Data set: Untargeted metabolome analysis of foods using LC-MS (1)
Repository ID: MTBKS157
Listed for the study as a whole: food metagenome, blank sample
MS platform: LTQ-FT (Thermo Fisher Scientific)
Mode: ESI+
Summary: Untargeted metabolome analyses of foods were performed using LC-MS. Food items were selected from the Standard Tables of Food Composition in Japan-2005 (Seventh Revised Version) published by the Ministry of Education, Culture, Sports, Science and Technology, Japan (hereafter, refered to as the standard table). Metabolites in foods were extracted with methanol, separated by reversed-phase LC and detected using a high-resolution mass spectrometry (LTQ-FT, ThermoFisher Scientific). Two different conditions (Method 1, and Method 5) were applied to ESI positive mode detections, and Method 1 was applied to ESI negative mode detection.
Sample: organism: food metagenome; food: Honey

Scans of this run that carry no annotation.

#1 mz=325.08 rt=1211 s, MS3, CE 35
minor: 206.9580; 162.2319 | moderate: 288.3907; 278.9832; 155.7001; 216.7557; 252.9551 | major: 289.0878; 240.8176

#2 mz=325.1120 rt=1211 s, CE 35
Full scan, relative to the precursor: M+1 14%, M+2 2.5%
minor: 162.9616; 144.9435; 253.0079; 127.0034; 247.0172; 223.0297; 216.9185; 240.9998 | moderate: 270.9904; 258.7646; 306.9402 | major: 288.8304

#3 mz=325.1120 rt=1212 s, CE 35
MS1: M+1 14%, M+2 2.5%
minor: 163.0838; 268.1349; 145.9772; 254.1031; 163.9521; 218.0696; 298.2293; 212.0123; 216.9164; 248.1081; 242.1309; 127.9515; 290.9736; 270.1678; 316.7151 | moderate: 269.2402; 308.1289; 272.0404; 289.2805; 259.9480 | major: 289.9021

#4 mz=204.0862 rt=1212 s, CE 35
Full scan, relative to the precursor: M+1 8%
minor: 150.0518; 144.9071; 126.9825; 110.0214; 83.9717 | moderate: 186.0066; 137.9976; 125.9438; 156.0677; 143.9470; 95.9756 | major: 167.9084; 113.9763

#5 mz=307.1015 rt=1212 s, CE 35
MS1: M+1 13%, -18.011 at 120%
minor: 229.0654; 126.8905; 253.1108; 240.9030; 199.0132; 279.0078; 259.0576; 180.9914; 216.9922; 211.0808; 234.9957; 116.9316; 218.9682; 222.9824; 224.9329; 169.0174 | moderate: 271.0118; 145.0129; 261.0141; 242.9915; 162.9710 | major: 289.1388

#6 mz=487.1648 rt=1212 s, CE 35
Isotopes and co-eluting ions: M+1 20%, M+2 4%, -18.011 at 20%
minor: 307.0696; 468.1455; 451.1903; 477.8551; 450.3501; 306.1754; 416.0701; 258.9380; 276.0492; 271.1281; 258.1614; 425.1666 | moderate: 469.2027; 288.7877 | major: 324.9651

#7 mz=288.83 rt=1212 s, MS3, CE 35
minor: 109.1280; 202.6862; 127.1216; 132.9272; 235.3276; 271.6974; 197.1692; 230.3077; 215.2982; 141.1107; 198.9433; 142.6306; 163.0389; 258.8255; 175.1190; 180.9651 | moderate: 222.9185; 242.9933; 145.0189; 168.8505; 240.8887; 148.8436; 173.1260; 195.0904; 229.2800; 211.0393 | major: 253.0142; 271.0525

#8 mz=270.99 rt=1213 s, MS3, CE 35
minor: 163.1014; 197.5642; 151.0762; 178.9587; 223.0682; 194.8595; 189.0027; 211.1937; 187.1821; 240.4874; 140.9397; 94.5698; 161.1711; 82.9777; 175.1841; 97.0768; 216.9308 | moderate: 181.1372; 144.9024; 205.1181; 172.9897; 135.0138; 127.1544; 235.0405; 193.0421 | major: 253.1419; 241.2117

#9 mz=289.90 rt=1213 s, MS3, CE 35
moderate: 84.8602; 187.7807; 260.0193; 272.1498; 116.8933; 224.1422; 226.0152 | major: 96.8232; 163.9958; 182.0429; 254.0429

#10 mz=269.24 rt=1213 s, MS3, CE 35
moderate: 88.7363 | major: 212.6718; 211.4826; 213.3610

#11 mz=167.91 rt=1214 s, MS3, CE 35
minor: 108.0787; 127.0172; 124.0057; 125.1695; 140.1721; 97.5509 | moderate: 150.0050; 137.8494; 122.0023 | major: 109.9249; 125.9784

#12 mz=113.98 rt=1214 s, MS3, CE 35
major: 96.0226

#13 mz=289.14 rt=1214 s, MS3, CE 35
minor: 195.0680; 151.0127; 180.8550; 200.9065; 259.1704; 146.8256; 153.0461; 111.1748; 176.5499; 213.1613; 229.3696; 121.0655 | moderate: 211.0834; 261.1047; 241.0400; 247.2521; 203.2423; 159.0962; 228.7530; 144.7158; 126.7860; 235.0896; 217.0253; 223.2760; 243.2240; 193.0087 | major: 271.1233; 253.0261

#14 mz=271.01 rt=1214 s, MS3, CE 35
minor: 80.8284 | moderate: 225.1855; 207.1907; 127.2239; 109.0324; 241.2444; 223.3533; 176.8591 | major: 252.9880; 211.2233; 227.2037

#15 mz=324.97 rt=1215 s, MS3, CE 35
minor: 289.0224 | moderate: 306.1513; 307.0287; 270.9946 | major: 288.3552

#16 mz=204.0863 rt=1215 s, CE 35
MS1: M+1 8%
minor: 150.0259; 144.9133; 127.0150; 96.9769; 109.9362; 84.0145; 162.1009 | moderate: 186.0288; 137.9958; 125.9314; 155.9825; 144.0037; 95.9828 | major: 167.9923; 113.9277

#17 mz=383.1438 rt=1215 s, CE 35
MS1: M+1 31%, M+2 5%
minor: 220.9882; 245.0745; 203.0612; 217.2057; 348.2096; 227.1475; 329.2343; 299.2027 | moderate: 347.1692 | major: 365.1406; 263.1252

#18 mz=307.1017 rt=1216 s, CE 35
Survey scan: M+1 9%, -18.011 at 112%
minor: 199.0164; 253.0522; 162.9662; 127.0788; 219.1428; 279.0598; 210.9240; 204.0388; 153.0090; 117.0074; 216.9155; 246.9940; 225.0808; 235.1209; 151.1306 | moderate: 271.0668; 145.0158; 260.9966; 243.0205; 240.9578; 229.0984 | major: 288.9405

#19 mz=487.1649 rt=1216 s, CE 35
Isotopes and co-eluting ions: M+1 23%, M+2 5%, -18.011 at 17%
minor: 306.0698; 275.9536; 451.2486; 433.2343; 477.0764; 253.0406; 367.2167; 420.9701; 396.7149; 477.7005; 460.4522; 342.2820; 362.0271; 145.0713; 397.3441; 186.9754; 258.8234; 419.9241; 271.2106; 355.3014; 194.1361; 409.3071 | moderate: 469.3345; 468.3218; 288.8533; 307.0131; 162.9874 | major: 325.0068

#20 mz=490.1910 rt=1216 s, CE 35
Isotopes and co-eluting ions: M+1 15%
minor: 454.3797; 328.1396 | moderate: 310.1407 | major: 472.2206

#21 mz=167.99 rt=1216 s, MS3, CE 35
minor: 126.8932; 140.0315; 122.1025 | moderate: 150.0112; 138.0593 | major: 109.9149; 125.8936

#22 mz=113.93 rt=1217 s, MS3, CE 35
minor: 71.8972 | major: 95.8716

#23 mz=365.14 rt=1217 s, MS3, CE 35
minor: 156.9651; 245.3566; 329.1236; 330.2541; 319.3771 | moderate: 348.2856; 347.1881 | major: 203.1298

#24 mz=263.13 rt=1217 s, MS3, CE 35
minor: 145.0203; 219.1195 | moderate: 227.0293 | major: 245.1766; 217.1308

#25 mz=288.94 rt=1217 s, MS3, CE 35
minor: 213.0156; 111.0700; 177.3651; 186.8082; 145.0074; 139.0972; 167.0517; 214.8856; 173.2310; 191.0770; 202.9793; 167.8671; 180.9129; 204.8840; 235.1614; 106.9594 | moderate: 211.0148; 240.9322; 182.7165; 225.1278; 261.0099; 252.9641; 199.0486; 222.9756; 229.0792; 243.2005; 127.0676 | major: 271.1016

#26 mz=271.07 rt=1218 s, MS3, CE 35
minor: 241.2520; 217.1564; 193.0950; 111.0004; 178.9799; 163.5990; 134.9096; 173.1389; 199.0378; 207.0829; 189.0587; 235.1500; 212.8754; 113.0190 | moderate: 211.0356; 225.1703; 243.0438; 186.9471 | major: 253.0277

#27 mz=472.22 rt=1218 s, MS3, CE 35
minor: 166.0096; 244.1755; 444.1053 | moderate: 454.1657; 292.1299 | major: 310.2260

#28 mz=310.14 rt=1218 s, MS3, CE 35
minor: 132.0087 | moderate: 264.0946; 282.1137; 166.1358; 178.0908 | major: 292.1837

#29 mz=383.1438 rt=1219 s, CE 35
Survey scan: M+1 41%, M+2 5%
minor: 221.0811; 245.1724; 203.0661; 217.1371; 348.2067; 329.2560; 227.0504; 299.1479; 145.0202 | moderate: 347.1722 | major: 365.1606; 263.0700

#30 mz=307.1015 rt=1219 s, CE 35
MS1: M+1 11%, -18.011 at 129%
minor: 198.9491; 243.0124; 279.0471; 162.9718; 252.9508; 127.0227; 116.9498; 217.0838; 210.9733; 258.9258; 222.8411; 225.0708; 218.9955; 180.8939; 246.8207; 204.0831; 235.0172 | moderate: 270.9921; 144.9940; 261.0511; 228.9647; 240.9261 | major: 289.0434

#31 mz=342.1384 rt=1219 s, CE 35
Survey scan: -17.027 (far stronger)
minor: 252.9016; 217.1018; 277.1155; 211.0575; 228.9337; 241.2074; 272.0510; 222.8751; 144.8114; 308.1968 | moderate: 325.9540; 289.0246; 307.0378; 290.0004; 271.0284; 199.0157; 258.9640 | major: 324.9783

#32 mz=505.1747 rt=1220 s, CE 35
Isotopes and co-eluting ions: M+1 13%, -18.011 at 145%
minor: 269.2250; 441.1205; 389.3986; 324.6620; 491.0161; 426.3392; 414.3260; 468.4813; 277.1976; 450.4934; 307.2935; 476.7348; 443.4263; 427.1790; 379.4153; 496.3773; 233.1152; 342.7985; 208.1754; 257.0254; 463.2591; 460.2979; 359.0720 | moderate: 469.2038; 495.6049; 276.1442 | major: 487.2353; 486.4219

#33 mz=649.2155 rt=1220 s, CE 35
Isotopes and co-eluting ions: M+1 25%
moderate: 631.7151; 559.2625; 529.0203; 621.7862 | major: 608.1209; 612.2650; 469.2108

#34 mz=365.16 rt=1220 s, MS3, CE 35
minor: 299.1628; 156.9708; 287.1620; 220.9383; 275.0873; 245.1460 | moderate: 348.2346; 347.2753 | major: 203.1042

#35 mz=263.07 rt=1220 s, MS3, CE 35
minor: 219.2470; 171.8901; 176.1179; 87.7943 | moderate: 217.0096; 227.1337; 145.0802 | major: 245.0822

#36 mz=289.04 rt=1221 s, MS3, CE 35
minor: 223.0019; 215.0131; 129.0722; 84.7372; 207.2581; 153.1768 | moderate: 261.0412; 126.8826; 240.8077; 108.8661; 199.0411; 110.9141; 247.2635; 211.1410; 172.8590; 147.0666; 145.1292; 224.7953; 183.4057; 161.2594 | major: 271.1125; 253.0933

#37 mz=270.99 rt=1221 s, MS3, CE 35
minor: 206.9949; 199.2197; 152.9298; 204.9663; 192.8842 | moderate: 126.9252; 241.0007; 213.2039; 211.0753; 181.0237; 84.8774; 177.0644; 172.9884 | major: 252.9842; 235.1793

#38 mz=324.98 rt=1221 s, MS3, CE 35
moderate: 276.6625; 289.1291; 307.1506; 117.2524 | major: 297.4091; 263.2321

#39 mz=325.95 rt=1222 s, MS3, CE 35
minor: 127.1975; 258.4074; 294.1734; 272.1462; 187.3545; 254.3588 | moderate: 307.7366; 267.1642; 163.3899; 260.1414 | major: 289.9401

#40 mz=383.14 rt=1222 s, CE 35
minor: 245.1008; 203.0918; 348.1516; 217.1303; 227.0220; 299.2108; 145.1008; 329.1857; 175.0808 | moderate: 347.2006; 221.0818 | major: 365.1882; 263.0600

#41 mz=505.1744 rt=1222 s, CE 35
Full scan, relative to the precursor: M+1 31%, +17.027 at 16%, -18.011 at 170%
minor: 424.4136; 457.3404; 462.4320; 451.7076; 442.2810; 321.2412; 276.0282; 488.2280; 252.7867; 379.2342; 307.1533; 289.2184; 415.0667; 309.2431; 277.1820; 460.1270; 469.9303; 394.8637; 414.2111; 326.0823; 164.8788; 327.1277 | moderate: 325.1557; 469.2875; 450.3296 | major: 486.4176; 487.2442

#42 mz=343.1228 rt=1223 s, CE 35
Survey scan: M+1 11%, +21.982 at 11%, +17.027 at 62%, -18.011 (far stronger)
minor: 294.3050; 277.1856; 232.7809; 289.8600; 108.9312; 127.0219; 180.0791; 255.1656; 156.8708; 315.1418; 164.0118; 247.0870; 295.2357; 264.9330; 152.1736; 172.1787; 257.1492; 222.1403 | moderate: 289.1048; 324.2911; 271.0042; 198.9568; 259.0052; 326.1112; 253.0518; 297.1993; 283.3058 | major: 325.1662

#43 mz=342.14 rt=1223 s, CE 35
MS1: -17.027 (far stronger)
minor: 271.2072; 179.8190; 254.1384; 287.7465; 246.0424; 296.3523; 294.1415; 162.9275; 299.2334; 264.2493; 257.9695; 203.8790; 232.2248 | moderate: 288.9923 | major: 325.0929; 324.0315

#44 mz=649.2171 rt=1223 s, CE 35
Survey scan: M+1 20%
minor: 197.2111; 507.0886; 632.2805; 595.3621 | moderate: 612.1970; 558.4453; 603.4822; 288.9580; 469.1120; 451.3109; 367.2311; 271.1764; 612.9490; 533.6431; 579.9232; 486.4054; 344.3906; 583.6294; 417.3671; 487.1291; 640.8992; 276.9185; 278.1184; 589.6317 | major: 324.8831; 630.5209; 631.3624; 478.1024

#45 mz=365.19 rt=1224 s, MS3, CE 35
minor: 299.2426; 157.0245; 245.2500; 287.2009; 329.2239 | moderate: 348.2188; 347.1389 | major: 203.0226

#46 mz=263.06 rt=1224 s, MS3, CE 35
minor: 145.0446; 219.1573 | moderate: 226.9893 | major: 245.1357; 217.0598

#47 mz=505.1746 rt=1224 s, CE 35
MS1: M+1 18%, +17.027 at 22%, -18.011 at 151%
minor: 278.0987; 253.1100; 343.1249; 342.3595; 366.4225; 336.9160; 413.9822; 489.1882; 469.2668; 459.2300; 223.1522; 335.0503; 258.7473; 247.1835; 339.3042 | moderate: 276.1266; 468.3085; 325.2598; 394.8695; 303.2594; 415.1497; 488.2592; 495.7979 | major: 487.2870; 486.3206

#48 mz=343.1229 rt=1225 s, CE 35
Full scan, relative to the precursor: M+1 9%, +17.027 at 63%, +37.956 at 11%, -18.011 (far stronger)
minor: 181.0232; 228.8093; 276.7188; 216.8578; 162.9922; 192.9037; 277.3434; 272.0800; 282.9799; 145.8603; 246.1022; 262.0615; 224.9181; 212.9348; 263.2133; 235.0852; 165.0563; 246.9356; 259.9268 | moderate: 307.0186; 253.0594; 198.9333; 270.9716; 290.0010; 258.9463 | major: 325.0326; 325.9576; 288.9937

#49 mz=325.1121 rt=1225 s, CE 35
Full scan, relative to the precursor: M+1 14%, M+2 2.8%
minor: 270.0429; 164.8103; 260.7081; 259.0071; 162.9638; 255.1052; 289.8071; 271.2799; 251.1308; 243.0959; 252.8705; 233.1425; 126.8683; 163.8867 | moderate: 308.9696; 272.9442; 288.8720 | major: 290.8922

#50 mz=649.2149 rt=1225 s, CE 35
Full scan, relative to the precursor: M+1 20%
minor: 478.5109; 550.5076; 606.8083; 222.8246; 528.1367; 271.3182; 342.1489; 610.6989; 528.9922; 447.8307; 522.1239; 307.2178; 479.4901; 645.0369; 288.7225; 367.0831; 469.2402; 593.8181; 462.5276; 383.2490 | moderate: 631.4126; 559.1367; 630.3669; 487.2371; 626.1055; 486.3816; 613.4336 | major: 325.0419

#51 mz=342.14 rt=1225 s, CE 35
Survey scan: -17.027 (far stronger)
minor: 258.7797; 306.3285; 276.1821; 144.8286; 126.9427; 323.3025; 307.2130; 179.9576; 252.8771; 222.9630; 232.1961; 279.9915; 199.0359; 228.9756; 208.0384 | moderate: 162.8389; 288.2419; 270.9901 | major: 325.1155; 324.3574; 288.9563
